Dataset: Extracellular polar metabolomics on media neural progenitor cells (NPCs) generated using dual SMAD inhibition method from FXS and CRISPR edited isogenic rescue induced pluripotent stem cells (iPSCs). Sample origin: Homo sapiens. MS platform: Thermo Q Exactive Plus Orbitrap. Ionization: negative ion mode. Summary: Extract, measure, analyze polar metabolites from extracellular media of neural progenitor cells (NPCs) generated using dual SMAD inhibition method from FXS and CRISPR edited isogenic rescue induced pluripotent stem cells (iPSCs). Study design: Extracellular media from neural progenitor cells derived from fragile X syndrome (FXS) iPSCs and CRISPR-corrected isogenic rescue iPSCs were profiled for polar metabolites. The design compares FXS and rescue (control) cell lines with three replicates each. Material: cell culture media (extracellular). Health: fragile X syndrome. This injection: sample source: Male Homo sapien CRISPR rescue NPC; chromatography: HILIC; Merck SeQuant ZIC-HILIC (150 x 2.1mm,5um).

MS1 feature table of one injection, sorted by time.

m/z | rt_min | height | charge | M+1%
412.159 | 8.28 | 2.0e5 | 1 | 13
133.045 | 8.28 | 1.9e5 | - | -
111.055 | 8.28 | 1.6e5 | - | -
150.041 | 8.28 | 1.5e5 | - | -
250.072 | 8.28 | 1.5e5 | - | -
83.032 | 8.28 | 1.3e5 | - | -
326.056 | 8.28 | 1.2e5 | - | -
145.079 | 8.31 | 5.2e5 | - | -
181.061 | 8.31 | 1.8e5 | - | -
185.041 | 8.31 | 1.7e5 | - | -
156.066 | 8.31 | 1.6e5 | - | -
252.100 | 8.31 | 1.0e5 | - | -
225.077 | 8.31 | 8.0e4 | - | -
93.033 | 8.33 | 5.8e5 | - | -
272.078 | 8.33 | 4.4e5 | - | -
320.027 | 8.33 | 1.8e5 | - | -
182.045 | 8.33 | 1.4e5 | - | -
195.077 | 8.33 | 1.3e5 | - | -
321.024 | 8.33 | 1.3e5 | - | -
311.110 | 8.35 | 2.5e5 | - | -
191.082 | 8.35 | 1.1e5 | - | -
445.154 | 8.36 | 9.5e4 | - | -
188.056 | 8.38 | 4.4e5 | - | -
134.041 | 8.38 | 4.0e5 | - | -
238.072 | 8.38 | 2.7e5 | 1 | 6
139.006 | 8.38 | 1.6e5 | - | -
161.037 | 8.38 | 1.3e5 | - | -
179.082 | 8.38 | 1.3e5 | - | -
167.082 | 8.38 | 1.0e5 | - | -
103.998 | 8.38 | 9.9e4 | - | -
155.081 | 8.38 | 9.2e4 | - | -
193.050 | 8.38 | 8.6e4 | - | -
487.215 | 8.38 | 8.2e4 | - | -
259.013 | 8.38 | 8.1e4 | - | -
579.208 | 8.38 | 2.0e5 | 1 | 25
404.105 | 8.40 | 3.5e5 | - | -
397.004 | 8.40 | 3.0e5 | - | -
149.071 | 8.40 | 1.4e5 | - | -
164.034 | 8.40 | 1.0e5 | - | -
169.061 | 8.40 | 8.9e4 | - | -
231.077 | 8.40 | 8.5e4 | - | -
97.180 | 8.40 | 7.5e4 | - | -
299.097 | 8.43 | 5.4e5 | 1 | 11
130.040 | 8.43 | 4.8e5 | - | -
305.012 | 8.43 | 3.4e5 | - | -
496.179 | 8.43 | 2.8e5 | 1 | 21
378.994 | 8.43 | 1.5e5 | - | -
185.092 | 8.43 | 1.2e5 | - | -
190.050 | 8.43 | 1.2e5 | - | -
470.152 | 8.43 | 1.1e5 | 1 | 21
155.034 | 8.43 | 8.3e4 | - | -
133.059 | 8.43 | 8.3e4 | - | -
534.205 | 8.43 | 8.2e4 | 1 | 22
134.041 | 8.45 | 4.5e5 | - | -
193.061 | 8.45 | 1.2e5 | - | -
161.051 | 8.45 | 1.0e5 | - | -
233.093 | 8.45 | 7.6e4 | - | -
254.067 | 8.47 | 5.1e5 | - | -
134.041 | 8.47 | 4.1e5 | - | -
193.035 | 8.47 | 2.6e5 | - | -
134.095 | 8.47 | 1.4e5 | - | -
238.108 | 8.47 | 1.2e5 | - | -
382.989 | 8.47 | 1.0e5 | 1 | 14
285.082 | 8.47 | 9.3e4 | - | -
139.003 | 8.47 | 8.5e4 | - | -
265.083 | 8.48 | 1.6e5 | - | -
172.969 | 8.50 | 1.2e5 | - | -
121.032 | 8.50 | 1.1e5 | - | -
134.050 | 8.52 | 4.3e5 | - | -
134.053 | 8.52 | 1.9e5 | - | -
204.066 | 8.52 | 9.7e4 | - | -
255.070 | 8.52 | 8.9e4 | - | -
162.055 | 8.52 | 8.0e4 | - | -
189.066 | 8.52 | 7.8e4 | - | -
157.013 | 8.54 | 1.2e5 | - | -
205.050 | 8.54 | 1.0e5 | - | -
258.071 | 8.55 | 1.1e5 | 1 | 16
236.056 | 8.57 | 4.7e5 | 1 | 14
133.996 | 8.57 | 1.4e5 | - | -
96.055 | 8.57 | 9.1e4 | - | -
224.056 | 8.57 | 8.5e4 | - | -
235.072 | 8.57 | 2.2e5 | - | -
91.029 | 8.59 | 7.5e5 | - | -
134.035 | 8.59 | 6.6e5 | - | -
171.067 | 8.59 | 6.4e5 | - | -
122.035 | 8.59 | 6.1e5 | - | -
120.055 | 8.59 | 6.0e5 | - | -
159.067 | 8.59 | 5.7e5 | - | -
157.051 | 8.59 | 5.5e5 | - | -
105.045 | 8.59 | 5.2e5 | - | -
212.056 | 8.59 | 4.3e5 | - | -
144.056 | 8.59 | 3.7e5 | - | -
108.019 | 8.59 | 3.4e5 | - | -
214.072 | 8.59 | 3.3e5 | - | -
189.077 | 8.59 | 3.2e5 | - | -
162.066 | 8.59 | 3.1e5 | - | -
107.024 | 8.59 | 3.1e5 | - | -
160.051 | 8.59 | 3.0e5 | - | -
146.035 | 8.59 | 2.7e5 | - | -
150.022 | 8.59 | 2.5e5 | - | -
146.071 | 8.59 | 2.4e5 | - | -
133.040 | 8.59 | 2.3e5 | - | -
177.077 | 8.59 | 2.2e5 | - | -
116.024 | 8.59 | 2.2e5 | - | -
119.024 | 8.59 | 2.1e5 | - | -
158.046 | 8.59 | 2.1e5 | - | -
173.082 | 8.59 | 2.1e5 | - | -
201.077 | 8.59 | 2.0e5 | - | -
169.050 | 8.59 | 1.7e5 | - | -
164.045 | 8.59 | 1.5e5 | - | -
212.093 | 8.59 | 1.4e5 | - | -
185.082 | 8.59 | 1.3e5 | - | -
174.066 | 8.59 | 1.3e5 | - | -
152.046 | 8.59 | 1.2e5 | - | -
135.066 | 8.59 | 1.2e5 | - | -
191.056 | 8.59 | 1.2e5 | - | -
182.045 | 8.59 | 1.2e5 | - | -
123.019 | 8.59 | 1.2e5 | - | -
199.073 | 8.59 | 1.2e5 | - | -
161.038 | 8.59 | 1.1e5 | - | -
282.111 | 8.59 | 1.1e5 | - | -
108.055 | 8.59 | 1.1e5 | - | -
156.056 | 8.59 | 1.0e5 | - | -
220.061 | 8.59 | 7.8e4 | - | -
264.100 | 8.59 | 7.5e4 | - | -
446.152 | 8.62 | 5.6e5 | 1 | 20
272.087 | 8.62 | 4.0e5 | - | -
284.099 | 8.62 | 3.0e5 | 1 | 3
164.001 | 8.62 | 1.7e5 | - | -
138.066 | 8.62 | 1.6e5 | - | -
197.092 | 8.62 | 1.5e5 | - | -
166.061 | 8.62 | 1.5e5 | - | -
111.055 | 8.62 | 1.3e5 | - | -
161.082 | 8.62 | 1.1e5 | - | -
150.030 | 8.62 | 1.1e5 | - | -
355.978 | 8.64 | 4.3e5 | - | -
337.968 | 8.64 | 2.0e5 | - | -
278.999 | 8.64 | 1.8e5 | 1 | 24
371.132 | 8.64 | 1.8e5 | 1 | 11
182.012 | 8.64 | 1.3e5 | - | -
134.030 | 8.64 | 1.3e5 | - | -
72.008 | 8.66 | 3.0e5 | - | -
131.038 | 8.66 | 1.5e5 | - | -
279.997 | 8.66 | 1.4e5 | - | -
134.061 | 8.66 | 1.3e5 | - | -
100.984 | 8.66 | 9.0e4 | - | -
193.090 | 8.66 | 7.7e4 | - | -
146.045 | 8.69 | 6.0e5 | - | -
144.066 | 8.69 | 2.5e5 | - | -
297.022 | 8.69 | 1.2e5 | - | -
154.086 | 8.69 | 7.6e4 | - | -
179.082 | 8.71 | 1.0e5 | - | -
164.034 | 8.71 | 9.8e4 | - | -
144.014 | 8.71 | 9.0e4 | - | -
356.977 | 8.71 | 7.9e4 | - | -
207.050 | 8.71 | 7.7e4 | - | -
88.039 | 8.73 | 7.1e5 | - | -
166.061 | 8.73 | 1.6e5 | - | -
158.071 | 8.73 | 1.3e5 | - | -
230.104 | 8.73 | 1.2e5 | - | -
191.056 | 8.73 | 1.1e5 | - | -
94.970 | 8.73 | 1.0e5 | - | -
167.082 | 8.73 | 7.8e4 | - | -
92.024 | 8.76 | 7.9e5 | - | -
134.035 | 8.76 | 7.7e5 | - | -
171.067 | 8.76 | 7.3e5 | - | -
157.051 | 8.76 | 6.9e5 | - | -
120.055 | 8.76 | 6.7e5 | - | -
130.040 | 8.76 | 6.4e5 | - | -
159.067 | 8.76 | 6.1e5 | - | -
150.066 | 8.76 | 5.9e5 | - | -
105.045 | 8.76 | 5.4e5 | - | -
175.062 | 8.76 | 4.8e5 | - | -
108.019 | 8.76 | 4.4e5 | - | -
93.008 | 8.76 | 4.3e5 | - | -
147.067 | 8.76 | 4.3e5 | - | -
162.066 | 8.76 | 4.2e5 | - | -
124.050 | 8.76 | 4.2e5 | - | -
172.062 | 8.76 | 4.0e5 | - | -
189.077 | 8.76 | 3.5e5 | - | -
160.051 | 8.76 | 3.2e5 | - | -
177.077 | 8.76 | 3.2e5 | - | -
144.056 | 8.76 | 3.0e5 | - | -
210.077 | 8.76 | 2.8e5 | - | -
146.071 | 8.76 | 2.7e5 | - | -
146.035 | 8.76 | 2.5e5 | - | -
119.024 | 8.76 | 2.3e5 | - | -
138.066 | 8.76 | 2.3e5 | - | -
173.082 | 8.76 | 2.3e5 | - | -
201.077 | 8.76 | 2.2e5 | - | -
135.970 | 8.76 | 2.0e5 | - | -
183.066 | 8.76 | 2.0e5 | - | -
134.071 | 8.76 | 2.0e5 | - | -
204.088 | 8.76 | 1.9e5 | - | -
164.082 | 8.76 | 1.9e5 | - | -
199.061 | 8.76 | 1.9e5 | - | -
212.093 | 8.76 | 1.9e5 | - | -
152.045 | 8.76 | 1.8e5 | - | -
96.055 | 8.76 | 1.8e5 | - | -
200.093 | 8.76 | 1.7e5 | - | -
